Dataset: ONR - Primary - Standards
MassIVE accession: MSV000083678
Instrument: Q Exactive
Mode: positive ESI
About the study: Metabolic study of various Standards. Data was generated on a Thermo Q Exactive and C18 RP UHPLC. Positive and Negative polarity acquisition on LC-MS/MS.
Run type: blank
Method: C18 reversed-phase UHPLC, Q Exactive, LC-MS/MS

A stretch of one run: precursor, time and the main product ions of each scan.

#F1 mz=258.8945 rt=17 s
84.9598 5
99.1204 4
230.9003 21
234.9519 100
235.9508 8
240.8841 8
252.9610 5
258.8950 59

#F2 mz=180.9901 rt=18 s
56.9653 11
72.9375 4
97.9914 4
116.9726 48
130.9821 18
139.9885 20
144.9975 11
148.9615 4
156.9974 7
157.0177 9
158.0175 22
159.0133 100
174.9845 7
176.9803 4

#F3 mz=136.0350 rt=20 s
55.9349 3
62.9295 3
72.9374 7
76.9333 16
84.9598 8
90.9478 17
94.9436 4
97.0076 7
99.0034 14
108.9584 3
113.0191 39
117.9595 14
121.9661 19
122.0194 100
136.0349 27

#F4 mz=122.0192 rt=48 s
60.9869 2
62.9295 10
78.9973 5
79.0181 3
84.9596 2
97.0076 26
99.0031 4
100.0240 1
104.0087 2
116.9662 3
120.0236 2
122.0192 100

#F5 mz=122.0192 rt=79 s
60.9869 2
62.9294 9
78.9972 5
80.9313 1
80.9930 1
84.9599 4
97.0076 25
99.0032 5
100.0244 3
104.0086 3
116.9661 2
120.0236 2
122.0192 100

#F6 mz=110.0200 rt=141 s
72.9374 3
77.9989 13
87.0041 100
88.0043 3
90.9475 3
96.0093 8

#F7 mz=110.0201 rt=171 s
72.9375 4
77.9989 13
87.0041 100
96.0093 9

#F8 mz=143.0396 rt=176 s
78.9972 6
79.0180 3
84.9598 16
97.0077 24
102.0130 8
120.0236 100

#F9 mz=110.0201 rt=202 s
72.9376 3
77.9990 13
87.0042 100
96.0093 9

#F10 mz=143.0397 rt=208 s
60.9582 3
78.9973 6
79.0181 11
84.9599 12
88.0233 5
97.0077 23
102.0130 8
120.0237 100

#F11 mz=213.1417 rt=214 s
88.0757 3
90.9035 12
129.0480 5
131.9299 53
131.9741 15
145.0427 9
148.9692 4
149.9406 100
149.9852 3
154.9901 5
167.9507 3
172.9563 5
173.0007 17
195.1313 9
213.1423 36

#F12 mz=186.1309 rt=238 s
61.0108 28
75.0263 19
79.0213 26
83.0859 24
84.9597 100
88.0214 87
93.0369 67
122.9643 22
145.1042 27
163.1151 95
163.9880 38

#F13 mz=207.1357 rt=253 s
84.9598 100
102.9703 16
115.9637 5
120.9806 4
125.9865 14
143.9970 19

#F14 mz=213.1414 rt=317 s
90.9031 12
129.0478 5
130.9580 7
131.9299 54
131.9743 10
145.0426 7
148.9687 16
149.9405 100
154.9901 5
167.9509 6
172.9565 5
173.0007 14
213.1417 18

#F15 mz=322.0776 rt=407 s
266.9988 4
281.0501 10
283.0301 14
299.0615 100
300.0627 17

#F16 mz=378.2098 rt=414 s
333.1516 7
335.1662 52
337.1824 100
338.1843 8
353.1732 6
355.1935 30
370.6535 5

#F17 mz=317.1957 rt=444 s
52.0499 3
53.8925 4
73.9320 3
153.0026 8
155.0194 8
167.0190 21
169.0348 5
171.0139 39
185.0297 100
186.0297 8
221.1002 4
225.1455 3
234.1063 5
265.2598 4
270.8580 6
271.8575 5
317.1958 89

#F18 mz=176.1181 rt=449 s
57.0194 5
107.0490 8
114.0112 6
135.0439 30
136.8671 6
152.9144 7
152.9382 9
152.9646 29
153.9370 11
153.9803 12
176.1183 100

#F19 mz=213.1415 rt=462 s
90.9032 13
121.9574 3
129.0479 3
130.9582 6
131.9298 55
145.0427 5
148.9683 10
149.9405 100
167.9508 5
172.9566 9
213.1418 12

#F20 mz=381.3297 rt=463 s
51.9804 3
117.1116 4
129.0480 18
145.0429 25
363.3203 5
381.3298 100

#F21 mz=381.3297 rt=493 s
89.9698 3
129.0478 21
131.0277 4
145.0429 23
170.2220 3
261.8864 3
365.2961 3
381.3291 100

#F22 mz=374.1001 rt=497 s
56.9670 3
73.0470 40
74.0465 4
75.0441 4
91.0574 100
92.0562 11
92.0614 6
93.0542 17
137.9205 4
150.1902 4
270.9741 6
285.0090 14
286.0092 18
287.0067 50
288.0064 16
288.9096 3
328.4052 4
357.0678 21
358.0681 8

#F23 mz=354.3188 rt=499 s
61.0109 39
62.9900 8
71.0858 21
73.0471 12
75.0263 48
77.0055 26
79.0211 63
91.0572 31
93.0366 64
95.0160 100
103.0751 9
107.0522 10
117.0732 76
121.0674 6
131.0886 71
145.1047 7
147.0833 21
285.0098 8
308.8992 6
313.2910 22
331.3033 45
331.9132 8

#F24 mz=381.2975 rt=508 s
129.0476 100
145.0424 44
212.1086 19
226.8483 25
269.1250 18

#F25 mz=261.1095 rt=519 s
115.0773 12
199.9597 13
261.1085 100

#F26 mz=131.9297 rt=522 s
62.9295 96
72.9374 3
77.9990 8
87.0041 51
88.0043 100
89.0020 48
90.9034 26
91.0543 6
96.0095 5
97.0096 50
98.0072 21
99.0132 9
103.9557 7
113.9638 29
114.9656 6
115.9641 19
117.9594 9
121.9662 67

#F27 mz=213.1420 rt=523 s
90.9034 12
129.0481 8
131.9299 60
145.0431 11
149.9405 100
167.9511 5
172.9561 9
195.1314 6
213.1420 30

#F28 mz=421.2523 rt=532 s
80.9478 4
146.9822 6
167.1901 3
321.1434 5
335.1658 6
337.1820 28
339.1983 21
355.1947 8
357.2092 100
358.2093 16
375.2184 27

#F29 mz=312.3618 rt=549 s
60.0814 5
197.8672 4
264.8145 4
312.3628 100

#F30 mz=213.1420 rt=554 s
88.0755 4
90.9032 8
129.0478 8
131.9297 53
145.0428 11
149.9405 100
167.9512 7
172.9566 13
195.1315 10
213.1416 44

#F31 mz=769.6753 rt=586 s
67.0783 6
69.9552 6
77.9875 5
213.0060 26
214.9854 34
229.0017 100
232.9958 11
398.0254 6
540.7746 7
675.9769 8

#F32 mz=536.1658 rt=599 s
73.0471 11
91.0574 20
149.0450 17
167.0556 44
221.0849 3
223.0642 5
225.0432 5
239.0949 9
281.0504 11
283.0305 5
299.0614 100
300.0625 14
344.9768 14
359.0292 8
415.0371 8

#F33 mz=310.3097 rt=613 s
51.0572 2
83.0090 2
142.9551 7
160.9651 6
210.0892 3
246.9766 18
264.9878 5
310.3087 100

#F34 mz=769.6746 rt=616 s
51.0357 6
88.0805 6
122.1111 8
165.1040 7
197.0114 13
213.0065 34
214.9859 54
229.0012 100
230.9806 10
232.9953 17
247.0111 31
338.1809 10

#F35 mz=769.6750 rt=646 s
197.0115 14
198.9907 11
213.0063 34
214.9856 42
229.0014 100
230.0027 4
230.9805 5
232.9968 21
247.0117 16
248.9911 10
324.3217 3
769.6669 4

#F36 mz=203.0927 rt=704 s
72.9374 9
90.9478 4
113.9639 100
131.9744 39
154.9907 9
160.0873 3
162.1028 3
163.0978 12
164.0819 7
164.1185 4
187.0985 3
188.0816 5

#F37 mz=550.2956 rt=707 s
61.9893 8
84.9181 8
90.9766 100
110.9106 8
138.9147 10
158.9644 44
226.9514 18
298.3443 11

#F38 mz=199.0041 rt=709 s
90.9767 6
91.0543 12
130.9662 4
148.9772 100
171.9933 3
177.0085 9
199.0040 39

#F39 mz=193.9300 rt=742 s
58.0656 30
70.9421 15
71.9524 3
107.0490 4
111.9683 68
118.9172 3
129.9787 33
135.0441 100
141.9706 21
146.9742 6
170.9144 9
170.9730 15
188.9243 26
193.9301 20
